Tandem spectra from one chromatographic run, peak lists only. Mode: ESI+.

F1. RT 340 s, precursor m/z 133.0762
56.942:26 72.937:21 74.953:16 86.992:13 90.948:26 104.963:35 105.003:10 118.942:14 119.019:16 133.076:100

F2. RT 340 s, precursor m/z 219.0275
84.960:6 172.948:5 175.001:16 186.999:12 190.995:16 191.057:7 205.011:100

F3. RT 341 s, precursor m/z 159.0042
96.938:55 114.948:35 115.015:93 116.966:32 127.035:35 129.030:84 130.982:21 132.959:67 146.973:35 146.994:100

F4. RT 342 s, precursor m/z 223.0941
84.960:23 145.966:5 149.023:5 162.999:11 163.030:5 163.976:8 177.966:17 192.966:7 208.959:8 223.094:100

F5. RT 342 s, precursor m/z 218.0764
84.960:6 175.001:14 187.000:13 190.995:16 191.059:7 200.925:5 204.017:7 205.011:100 218.072:41

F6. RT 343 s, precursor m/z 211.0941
84.959:4 123.041:51 132.958:6 150.969:7 180.099:100 211.094:81

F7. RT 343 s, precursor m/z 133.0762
56.943:27 68.982:16 72.937:23 74.953:21 86.993:15 90.948:35 104.963:47 118.943:18 119.019:20 133.076:100

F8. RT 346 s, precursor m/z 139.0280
74.096:93 84.960:100 88.952:60 96.078:8 102.970:19 106.963:13 111.023:16 114.089:19 120.981:6 125.039:11

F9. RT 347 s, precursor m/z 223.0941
84.960:24 145.966:8 149.024:5 149.960:5 162.997:12 163.977:8 177.965:13 192.964:8 208.957:6 223.094:100

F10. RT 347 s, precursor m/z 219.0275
175.001:18 186.999:13 190.994:18 191.055:6 205.011:100

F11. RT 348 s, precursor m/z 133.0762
56.943:28 72.937:18 74.953:17 86.992:15 90.948:34 104.963:38 105.004:12 118.943:13 119.019:16 133.076:100

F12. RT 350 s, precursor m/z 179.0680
84.960:100 90.948:68 104.963:87 118.943:41 119.018:74 132.957:85 136.954:45 147.016:36 150.968:62 159.012:37

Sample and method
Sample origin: Mus musculus
Acquired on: Q Exactive HF
Sample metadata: material: pancreatic islets
Project: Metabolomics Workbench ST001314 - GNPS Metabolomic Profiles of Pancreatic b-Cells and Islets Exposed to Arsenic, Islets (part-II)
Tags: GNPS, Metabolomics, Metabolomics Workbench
